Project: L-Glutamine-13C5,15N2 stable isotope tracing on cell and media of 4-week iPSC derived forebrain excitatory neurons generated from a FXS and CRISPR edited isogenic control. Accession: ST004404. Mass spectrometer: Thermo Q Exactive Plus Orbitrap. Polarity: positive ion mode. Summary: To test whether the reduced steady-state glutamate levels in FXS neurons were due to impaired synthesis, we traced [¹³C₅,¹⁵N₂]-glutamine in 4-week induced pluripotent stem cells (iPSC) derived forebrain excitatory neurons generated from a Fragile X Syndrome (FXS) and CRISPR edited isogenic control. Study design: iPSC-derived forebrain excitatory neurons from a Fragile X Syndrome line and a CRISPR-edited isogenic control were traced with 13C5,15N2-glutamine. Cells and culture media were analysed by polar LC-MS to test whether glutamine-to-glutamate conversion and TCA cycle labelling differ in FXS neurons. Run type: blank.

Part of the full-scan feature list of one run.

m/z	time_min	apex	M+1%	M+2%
122.007	11.95	2.1e5	-	-
202.922	11.95	1.2e5	-	-
136.950	11.95	7.9e4	-	-
222.921	11.95	4.8e4	-	-
84.064	11.95	4.0e4	-	-
160.901	11.95	3.8e4	-	-
165.071	11.98	6.9e4	-	-
186.912	11.98	5.2e4	-	-
173.092	11.98	4.7e4	-	-
75.094	12.00	7.6e4	-	-
202.918	12.00	6.0e4	-	-
266.079	12.00	5.5e4	-	-
168.946	12.03	9.7e4	-	-
234.918	12.03	9.7e4	-	-
188.942	12.03	4.7e4	-	-
151.035	12.03	4.6e4	-	-
211.200	12.03	3.8e4	-	-
240.180	12.05	5.6e4	-	-
160.116	12.05	5.2e4	-	-
140.021	12.05	4.0e4	-	-
232.170	12.08	5.5e4	-	-
161.999	12.08	4.4e4	-	-
129.055	12.10	8.3e4	-	-
130.123	12.10	7.6e4	-	-
155.107	12.10	7.5e4	-	-
150.074	12.10	6.3e4	-	-
212.085	12.10	5.7e4	-	-
145.170	12.10	5.3e4	-	-
176.092	12.10	5.2e4	-	-
250.892	12.10	4.8e4	-	-
200.165	12.12	6.4e4	-	-
223.169	12.12	4.7e4	-	-
254.174	12.12	4.4e4	-	-
127.058	12.15	4.8e4	-	-
103.131	12.15	4.1e4	-	-
96.056	12.15	3.6e4	-	-
74.095	12.17	8.5e4	-	-
186.961	12.17	7.6e4	-	-
186.149	12.17	4.9e4	-	-
295.150	12.20	2.1e5	-	-
149.082	12.20	8.8e4	-	-
251.033	12.20	8.3e4	-	-
121.076	12.20	8.2e4	-	-
87.056	12.20	8.1e4	-	-
354.137	12.20	6.9e4	-	-
153.066	12.20	6.3e4	-	-
182.092	12.20	6.1e4	-	-
184.133	12.20	5.6e4	-	-
314.269	12.20	5.6e4	-	-
157.989	12.20	4.9e4	-	-
251.118	12.20	4.7e4	-	-
216.123	12.22	4.3e5	-	-
254.167	12.22	1.1e5	-	-
313.122	12.22	9.9e4	-	-
235.090	12.22	8.2e4	-	-
335.104	12.22	7.0e4	-	-
117.139	12.22	6.6e4	-	-
191.179	12.22	6.5e4	-	-
180.138	12.22	4.9e4	-	-
154.134	12.22	4.9e4	-	-
209.129	12.22	4.8e4	-	-
129.139	12.22	4.5e4	-	-
235.180	12.22	4.2e4	-	-
472.268	12.24	4.7e5	25	-
289.116	12.24	2.2e5	-	-
277.156	12.24	1.5e5	-	-
168.102	12.24	1.3e5	-	-
329.137	12.24	8.6e4	-	-
277.175	12.24	8.2e4	-	-
379.106	12.24	7.8e4	-	-
309.227	12.24	6.8e4	-	-
213.108	12.24	5.8e4	-	-
204.087	12.24	5.3e4	-	-
215.158	12.24	5.0e4	-	-
252.157	12.27	5.6e5	-	-
84.081	12.27	4.5e5	-	-
70.066	12.27	4.4e5	-	-
295.124	12.27	4.1e5	-	-
355.133	12.27	2.0e5	-	-
150.091	12.27	8.2e4	-	-
197.008	12.27	7.8e4	-	-
329.099	12.27	6.6e4	-	-
290.269	12.27	6.2e4	-	-
401.088	12.27	6.1e4	-	-
211.108	12.27	5.5e4	-	-
284.961	12.27	5.4e4	-	-
371.107	12.27	5.4e4	-	-
170.081	12.27	5.2e4	-	-
358.233	12.27	4.5e4	-	-
195.088	12.27	4.4e4	-	-
296.153	12.27	4.3e4	-	-
192.138	12.27	4.1e4	-	-
167.118	12.29	1.1e5	-	-
251.182	12.29	9.1e4	-	-
165.139	12.29	4.4e4	-	-
87.045	12.32	6.7e4	-	-
340.268	12.32	6.7e4	-	-
106.053	12.32	5.9e4	-	-
83.050	12.32	5.8e4	-	-
168.077	12.32	5.6e4	-	-
279.101	12.32	4.9e4	-	-
145.050	12.32	4.1e4	-	-
145.934	12.32	3.7e4	-	-
235.137	12.34	2.7e5	-	-
235.154	12.34	6.7e4	-	-
186.961	12.34	5.8e4	-	-
166.123	12.34	5.5e4	-	-
398.264	12.34	5.1e4	-	-
110.097	12.34	4.6e4	-	-
97.065	12.34	4.4e4	-	-
212.128	12.34	4.3e4	-	-
216.142	12.36	1.4e5	-	-
153.102	12.36	1.1e5	-	-
251.123	12.36	8.5e4	-	-
223.169	12.36	5.1e4	-	-
70.066	12.39	4.0e5	-	-
131.086	12.39	2.4e5	-	-
297.041	12.39	1.1e5	-	-
315.039	12.39	7.3e4	-	-
251.149	12.41	3.8e5	-	-
231.069	12.41	3.1e5	-	-
197.128	12.41	1.9e5	-	-
214.144	12.41	6.7e4	-	-
251.194	12.44	8.1e4	-	-
251.031	12.44	7.7e4	-	-
114.105	12.44	5.8e4	-	-
168.113	12.44	5.3e4	-	-
173.092	12.44	5.2e4	-	-
185.128	12.44	4.3e4	-	-
83.061	12.46	8.8e5	-	-
91.095	12.46	8.9e4	-	-
383.217	12.46	7.8e4	-	-
189.123	12.46	6.8e4	-	-
200.164	12.46	5.5e4	-	-
393.138	12.46	5.2e4	-	-
178.036	12.46	4.6e4	-	-
331.165	12.49	1.4e5	-	-
168.123	12.49	5.8e4	-	-
99.100	12.49	5.0e4	-	-
461.293	12.51	1.1e5	-	-
477.270	12.51	8.7e4	-	-
444.237	12.51	8.0e4	-	-
402.164	12.51	7.4e4	-	-
285.181	12.51	4.7e4	-	-
521.234	12.53	1.2e5	-	-
399.156	12.53	1.2e5	-	-
178.059	12.53	6.9e4	-	-
75.064	12.53	5.9e4	-	-
85.078	12.53	5.9e4	-	-
359.164	12.56	6.0e5	14	-
337.170	12.56	5.9e5	17	13
315.187	12.56	5.7e5	23	-
483.275	12.56	1.3e5	-	-
315.200	12.56	1.2e5	-	-
260.072	12.56	1.1e5	-	-
214.099	12.56	9.6e4	-	-
212.105	12.56	9.6e4	-	-
545.249	12.56	7.0e4	-	-
84.056	12.56	6.4e4	-	-
232.170	12.56	5.7e4	-	-
126.128	12.56	5.2e4	-	-
368.221	12.58	6.4e5	21	-
85.085	12.58	6.3e5	-	-
153.133	12.58	5.3e5	-	-
148.110	12.58	4.5e5	-	-
251.135	12.58	2.9e5	-	-
136.106	12.58	2.4e5	-	-
147.120	12.58	2.4e5	-	-
101.108	12.58	1.7e5	-	-
82.066	12.58	1.7e5	-	-
89.098	12.58	1.2e5	-	-
293.218	12.58	1.2e5	-	-
435.146	12.58	1.1e5	-	-
147.101	12.58	1.1e5	-	-
212.085	12.58	1.0e5	-	-
147.123	12.58	9.8e4	-	-
155.127	12.58	8.9e4	-	-
673.343	12.58	8.9e4	-	-
146.165	12.58	7.6e4	-	-
499.252	12.58	7.6e4	-	-
271.143	12.58	7.5e4	-	-
400.244	12.58	7.4e4	-	-
74.100	12.58	7.3e4	-	-
708.510	12.58	6.3e4	-	-
138.103	12.58	5.8e4	-	-
172.112	12.58	5.3e4	-	-
234.077	12.61	8.3e5	-	-
194.085	12.61	3.7e5	-	-
112.076	12.61	2.6e5	-	-
505.257	12.61	2.1e5	46	-
185.069	12.61	1.9e5	-	-
377.162	12.61	1.2e5	-	-
353.146	12.61	1.2e5	-	-
179.118	12.61	1.1e5	-	-
311.035	12.61	9.7e4	-	-
213.094	12.61	7.3e4	-	-
310.169	12.61	7.2e4	-	-
205.086	12.61	6.5e4	-	-
137.103	12.61	6.0e4	-	-
174.124	12.61	5.2e4	-	-
